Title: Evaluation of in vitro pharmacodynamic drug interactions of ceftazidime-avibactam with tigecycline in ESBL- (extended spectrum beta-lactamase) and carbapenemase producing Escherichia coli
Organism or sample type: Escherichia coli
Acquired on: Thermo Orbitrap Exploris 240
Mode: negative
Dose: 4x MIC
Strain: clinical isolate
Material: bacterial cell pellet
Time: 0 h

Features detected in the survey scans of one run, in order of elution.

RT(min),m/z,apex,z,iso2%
13.97,263.475,2.7e5,2,-
13.97,587.979,1.2e5,-,-
13.98,505.989,2.0e6,1,3
13.98,426.023,3.8e5,1,-
13.98,427.124,3.7e5,1,8
13.98,779.342,2.1e5,1,11
13.98,149.009,1.8e5,-,-
13.98,489.093,1.5e5,1,-
13.98,487.135,9.0e4,1,-
13.98,97.293,8.3e4,-,-
13.99,191.020,1.1e6,1,-
13.99,89.024,3.6e5,1,-
13.99,445.088,2.4e5,1,39
13.99,78.959,1.4e5,-,-
13.99,801.324,1.3e5,-,-
13.99,235.992,1.3e5,1,19
14.00,205.036,6.0e5,-,-
14.00,236.988,4.8e5,1,3
14.00,137.105,1.5e5,-,-
14.00,106.041,1.3e5,-,-
14.00,314.965,1.1e5,-,-
14.00,449.106,9.8e4,-,-
14.01,527.971,1.2e5,1,-
14.01,386.121,1.0e5,-,-
14.01,575.161,8.4e4,1,-
14.02,61.018,2.2e6,-,-
14.02,279.035,8.4e4,-,-
14.04,73.030,4.7e5,-,-
14.05,115.004,2.6e5,-,-
14.05,137.028,8.1e4,-,-
14.06,155.002,6.8e5,-,-
14.06,83.025,4.0e5,-,-
14.06,71.014,7.7e4,-,-
14.09,116.929,3.6e5,-,-
14.10,61.018,2.0e6,-,-
14.10,184.986,1.6e6,1,-
14.10,73.030,4.7e5,-,-
14.11,402.012,1.8e6,1,2
14.11,195.906,3.5e5,-,-
14.11,423.994,1.3e5,1,-
14.11,439.967,8.7e4,-,-
14.12,96.970,3.5e5,-,-
14.13,275.089,5.0e5,1,-
14.13,134.018,2.3e5,-,-
14.13,192.912,1.2e5,-,-
14.13,206.968,1.2e5,-,-
14.14,272.883,3.5e5,-,-
14.15,134.895,5.3e5,-,-
14.18,210.932,1.6e5,-,-
14.19,286.912,1.3e5,-,-
14.20,134.895,4.0e5,-,-
14.20,313.931,2.1e5,-,-
14.20,604.070,1.9e5,1,-
14.21,61.018,1.9e6,-,-
14.21,337.078,1.5e5,1,-
14.21,309.523,7.6e4,2,-
14.22,620.053,3.3e5,1,5
14.22,402.996,9.3e4,-,-
14.24,61.018,2.0e6,-,-
14.26,179.038,1.7e5,-,-
14.27,277.102,1.3e5,-,-
14.28,136.100,6.8e5,-,-
14.28,178.122,6.0e5,-,-
14.28,359.257,2.1e5,-,-
14.28,162.098,1.9e5,-,-
14.28,395.234,9.5e4,-,-
14.28,397.213,8.3e4,-,-
14.29,173.105,2.0e6,1,-
14.29,196.994,2.0e5,-,-
14.29,131.083,1.5e5,-,-
14.29,539.388,1.5e5,-,-
14.29,575.365,1.1e5,-,-
14.30,178.121,5.7e5,-,-
14.30,742.068,5.3e5,1,7
14.30,172.958,4.8e5,-,-
14.30,261.128,3.3e5,-,-
14.30,381.239,2.0e5,-,-
14.30,180.122,1.9e5,-,-
14.30,533.368,9.4e4,-,-
14.32,61.018,2.0e6,-,-
14.32,375.219,7.7e4,-,-
14.33,89.024,3.3e5,-,-
14.33,160.083,8.8e4,-,-
14.33,179.121,8.6e4,-,-
14.34,96.970,2.7e5,-,-
14.35,686.695,1.0e5,2,-
14.35,264.102,7.7e4,-,-
14.36,237.083,9.9e4,-,-
14.37,61.018,2.0e6,-,-
14.40,73.030,4.6e5,-,-
14.40,106.041,2.6e5,-,-
14.40,65.015,2.0e5,-,-
14.42,146.966,5.3e5,-,-
14.44,260.078,1.6e5,1,-
14.45,73.030,4.6e5,-,-
14.48,141.017,1.8e6,-,-
14.51,78.959,2.3e5,-,-
14.52,194.906,1.7e6,-,-
14.53,89.024,3.4e5,-,-
14.54,166.975,6.3e5,-,-
14.55,73.030,4.7e5,-,-
14.55,136.892,1.4e5,-,-
14.57,305.069,4.0e5,2,-
14.57,611.145,3.3e5,1,7
14.57,686.695,1.3e5,2,-
14.58,61.018,2.0e6,-,-
14.58,205.036,7.5e5,1,-
14.58,134.895,4.5e5,-,-
14.58,244.953,4.2e5,-,-
14.58,195.906,3.1e5,1,-
14.58,783.219,2.9e5,2,-
14.58,322.930,2.0e5,-,-
14.58,226.942,1.8e5,-,-
14.58,192.912,1.1e5,-,-
14.58,266.901,8.8e4,-,-
14.58,175.025,7.9e4,-,-
14.59,246.062,2.0e6,1,1
14.59,141.017,1.8e6,-,-
14.59,166.975,1.6e6,1,1
14.59,191.020,1.3e6,1,1
14.59,78.959,1.1e6,-,-
14.59,228.052,8.2e5,1,-
14.59,236.988,1.4e5,-,-
14.60,61.018,2.0e6,-,-
14.60,442.018,9.6e5,1,3
14.60,482.962,3.9e5,1,4
14.61,83.025,4.6e5,-,-
14.61,304.061,1.1e5,-,-
14.61,106.041,1.0e5,-,-
14.61,444.056,9.6e4,-,-
14.65,179.038,1.6e5,-,-
14.68,73.030,4.5e5,-,-
14.68,319.064,2.1e5,-,-
14.69,172.958,7.2e5,-,-
14.69,233.122,2.6e5,-,-
14.69,150.115,2.1e5,-,-
14.69,325.084,2.0e5,-,-
14.69,154.948,1.7e5,-,-
14.69,160.082,1.2e5,-,-
14.69,243.075,9.1e4,-,-
14.69,173.958,8.4e4,-,-
14.69,249.096,8.3e4,-,-
14.70,227.101,2.7e5,1,-
14.70,236.096,8.7e4,-,-
14.70,319.206,7.7e4,-,-
14.71,146.966,8.6e5,-,-
14.71,96.970,2.6e5,-,-
14.71,230.076,8.5e4,-,-
14.72,203.057,7.6e4,-,-
14.78,61.018,2.0e6,-,-
14.80,767.721,1.8e5,2,-
14.83,106.041,1.3e5,-,-
14.83,630.103,8.8e4,2,-
14.84,579.027,5.4e5,1,5
14.84,73.030,4.5e5,-,-
14.84,402.995,1.6e5,-,-
14.84,179.038,1.5e5,-,-
14.84,601.009,8.4e4,1,-
14.84,848.747,7.6e4,2,-
14.85,289.010,9.2e4,2,-
14.88,61.989,1.5e5,-,-
14.90,61.018,1.9e6,-,-
14.91,73.030,4.5e5,-,-
14.93,134.895,2.6e5,-,-
14.96,73.030,4.4e5,-,-
14.97,156.991,3.8e5,-,-
14.99,116.929,3.0e5,-,-
15.01,141.017,1.8e6,-,-
15.05,60.018,9.6e4,-,-
15.06,61.018,1.9e6,-,-
15.06,763.696,3.3e5,2,-
15.07,112.937,8.1e4,-,-
15.08,61.018,2.0e6,-,-
15.08,73.030,4.7e5,-,-
15.11,61.018,2.0e6,-,-
15.11,116.929,3.9e5,-,-
15.12,73.030,4.7e5,-,-
15.15,626.134,8.2e4,2,-
15.16,606.655,3.8e5,2,-
15.17,133.014,1.7e6,-,-
15.17,614.641,2.0e5,2,-
15.17,179.038,1.6e5,-,-
15.17,617.645,1.4e5,2,-
15.17,66.186,1.2e5,-,-
15.17,247.990,9.4e4,-,-
15.18,83.025,4.9e5,-,-
15.18,625.632,1.2e5,-,-
15.20,106.041,2.1e5,-,-
15.20,65.015,2.1e5,-,-
15.21,855.714,1.8e5,1,-
15.21,863.701,1.0e5,2,-
15.21,856.215,9.1e4,1,-
15.22,61.018,2.0e6,-,-
15.22,844.723,1.2e6,2,-
15.25,763.697,2.3e5,2,-
15.26,61.018,1.8e6,-,-
15.28,60.019,9.3e4,-,-
15.29,141.017,1.7e6,-,-
15.30,146.966,4.2e5,-,-
15.30,116.929,3.6e5,-,-
15.30,106.041,1.2e5,-,-
15.33,61.018,2.0e6,-,-
15.36,65.015,1.7e5,1,-
15.36,179.038,1.6e5,-,-
15.36,60.020,9.4e4,-,-
15.37,61.018,2.0e6,-,-
15.43,860.220,3.4e5,2,-
15.45,438.585,1.4e6,2,-
15.45,73.030,4.6e5,-,-
15.45,242.873,8.9e4,-,-
15.46,235.954,2.4e5,-,-
15.46,240.871,2.2e5,-,-
15.47,238.870,1.5e5,-,-
15.47,156.895,8.8e4,-,-
15.48,61.018,1.9e6,-,-
15.48,237.871,1.4e5,-,-
15.48,159.894,1.0e5,-,-
15.49,141.017,1.8e6,-,-
15.49,194.906,1.6e6,-,-
15.49,162.894,1.7e5,-,-
15.49,234.872,1.3e5,-,-
15.49,160.893,1.1e5,-,-
15.50,61.018,1.9e6,-,-
15.50,748.199,1.8e5,2,-
15.50,236.871,7.7e4,-,-
15.51,136.892,1.1e5,-,-
15.52,61.018,2.0e6,-,-
15.52,560.145,1.1e5,2,-
15.55,134.895,3.0e5,-,-
15.57,314.931,8.8e4,-,-
15.58,313.931,2.9e5,-,-
15.59,481.978,2.6e5,1,5
15.60,116.929,4.3e5,-,-
15.61,194.906,1.5e6,-,-
15.62,141.017,1.8e6,-,-
15.62,286.912,2.8e5,-,-
15.64,829.226,2.1e5,2,-
15.65,432.559,1.7e5,-,-
15.66,73.030,4.4e5,-,-
15.66,156.991,3.8e5,-,-
15.69,61.018,2.0e6,-,-
15.69,382.551,1.4e5,-,-
15.70,194.906,1.5e6,-,-
15.70,73.030,4.6e5,-,-
15.71,232.925,1.9e5,-,-
15.71,65.015,1.6e5,-,-
15.71,288.909,1.3e5,-,-
15.71,355.978,1.0e5,-,-
15.72,61.018,1.8e6,-,-
15.72,83.025,4.5e5,-,-
15.73,278.001,2.4e5,-,-
15.77,133.014,1.6e6,-,-
15.77,524.627,1.7e5,2,-
15.77,840.698,1.1e5,2,-
15.78,614.148,1.4e5,3,-
15.79,61.018,1.9e6,-,-
15.79,165.020,3.7e5,-,-
15.79,133.992,1.0e5,-,-
15.81,133.014,1.8e6,-,-
15.81,134.895,3.6e5,-,-
15.81,158.939,1.1e5,-,-
15.82,668.165,6.4e5,3,-
15.82,205.036,6.0e5,1,-
15.82,191.020,5.6e5,1,-
15.82,236.988,8.6e4,-,-
15.83,306.077,1.9e5,1,-
15.83,222.968,8.3e4,-,-
15.85,220.971,2.0e5,-,-
15.90,252.979,1.7e5,-,-
15.91,73.030,4.3e5,-,-
15.94,61.018,1.8e6,-,-
15.94,250.982,4.1e5,-,-
15.99,146.966,2.6e5,-,-
15.99,521.984,1.2e5,1,-
15.99,328.959,8.7e4,-,-
16.01,60.018,9.2e4,-,-
16.04,172.958,5.6e5,-,-
16.05,172.958,6.2e5,-,-
16.05,363.611,1.0e5,2,-
16.05,728.228,8.3e4,1,-
16.07,60.017,8.6e4,-,-
16.10,61.018,1.8e6,-,-
16.10,355.978,1.1e5,-,-
16.11,89.024,4.0e5,-,-
16.11,165.019,3.7e5,-,-
16.11,96.970,2.1e5,-,-
16.13,61.018,1.9e6,-,-
16.15,73.030,4.5e5,-,-
16.15,61.989,1.3e5,-,-
16.16,106.041,1.2e5,-,-
16.18,75.009,8.2e4,-,-
16.20,194.906,2.1e6,-,-
16.20,116.929,4.5e5,-,-
16.20,73.030,4.2e5,-,-
16.20,210.932,3.5e5,-,-
16.22,134.895,2.6e5,-,-
16.23,172.958,5.8e5,-,-
16.23,338.989,2.3e5,-,-
16.24,286.912,4.2e5,-,-
16.24,209.934,9.0e4,-,-
16.27,61.018,1.9e6,-,-
16.27,230.530,1.3e5,2,-
16.29,61.018,1.9e6,-,-
16.29,106.041,2.0e5,-,-
16.30,133.014,1.5e6,-,-
16.30,208.935,8.6e5,-,-
16.31,288.909,1.8e5,-,-
16.33,165.020,2.9e5,-,-
16.35,89.024,3.8e5,-,-
16.35,535.586,8.8e4,-,-
16.39,116.929,5.5e5,-,-
16.39,96.970,2.0e5,-,-
16.40,172.958,6.6e5,-,-
16.40,73.030,4.5e5,-,-
16.41,61.018,1.8e6,-,-
16.42,535.085,2.1e5,1,-
16.45,61.018,1.9e6,-,-
16.46,369.000,1.1e5,1,-
16.49,61.018,1.8e6,-,-
16.50,273.883,1.3e5,-,-
16.52,272.883,6.4e5,-,-
16.52,73.030,4.4e5,-,-
16.53,313.931,4.1e5,-,-
16.57,73.030,4.5e5,-,-
16.59,61.018,1.9e6,-,-
16.59,172.958,7.4e5,-,-
16.62,61.018,1.9e6,-,-
16.63,350.861,1.0e5,-,-
16.64,61.018,1.9e6,-,-
16.66,61.018,2.0e6,-,-
16.66,65.015,2.3e5,-,-
16.66,314.931,1.3e5,-,-
16.67,83.025,4.7e5,-,-
16.67,73.030,4.6e5,-,-
16.67,91.030,8.8e4,-,-
16.72,179.038,1.6e5,-,-
16.72,391.909,8.2e4,-,-
16.73,73.030,4.5e5,-,-
16.74,61.018,1.9e6,-,-
16.76,61.018,1.9e6,-,-
16.76,116.929,6.4e5,-,-
16.78,61.018,1.8e6,-,-
16.80,146.966,2.7e5,-,-
16.84,106.041,2.3e5,1,-
16.84,91.030,9.8e4,-,-
16.87,61.018,1.9e6,-,-
16.87,172.958,8.5e5,-,-
16.91,73.030,4.8e5,-,-
16.92,83.025,5.5e5,-,-
16.92,65.015,2.7e5,-,-
16.93,172.958,8.5e5,-,-
16.94,60.017,7.8e4,-,-
16.97,61.018,1.9e6,-,-
16.98,172.958,8.7e5,-,-
17.03,133.014,8.3e5,-,-
17.06,73.030,4.4e5,-,-
17.08,172.958,9.0e5,-,-
17.08,89.024,3.8e5,-,-
17.10,91.030,9.2e4,-,-
17.12,61.018,1.8e6,-,-
17.12,146.966,2.7e5,-,-
17.14,73.030,4.5e5,-,-
17.17,166.984,2.4e5,-,-
17.18,146.966,2.7e5,-,-
17.19,61.018,1.7e6,-,-
17.21,73.030,4.6e5,-,-
17.21,89.024,3.7e5,-,-
17.25,106.041,3.0e5,-,-
17.25,65.015,2.3e5,-,-
17.30,61.018,1.9e6,-,-
17.31,133.014,6.7e5,-,-
17.33,61.018,1.9e6,-,-
17.35,61.018,1.9e6,-,-
17.35,146.966,2.8e5,-,-
17.37,73.030,4.7e5,-,-
17.41,116.929,4.7e5,-,-
17.41,65.015,2.5e5,-,-
17.41,106.041,2.2e5,-,-
17.42,172.958,9.5e5,-,-
17.43,89.024,3.7e5,-,-
17.45,61.018,1.9e6,-,-
17.45,194.906,1.7e6,-,-
17.46,73.030,4.3e5,-,-
17.51,89.024,3.9e5,-,-
17.53,61.018,1.8e6,-,-
17.56,232.925,2.9e5,-,-
17.56,173.958,9.4e4,-,-
17.59,61.018,1.9e6,-,-
17.61,203.023,1.5e5,-,-
17.63,194.906,1.8e6,-,-
17.63,73.030,4.7e5,-,-
17.66,61.018,1.8e6,-,-
17.70,133.014,5.3e5,-,-
17.70,165.020,2.2e5,-,-
17.72,201.026,1.2e6,1,2
17.72,172.958,9.3e5,-,-
17.75,141.017,1.4e6,-,-
17.76,61.018,1.9e6,-,-
17.77,172.958,8.8e5,-,-
17.78,116.929,4.4e5,-,-
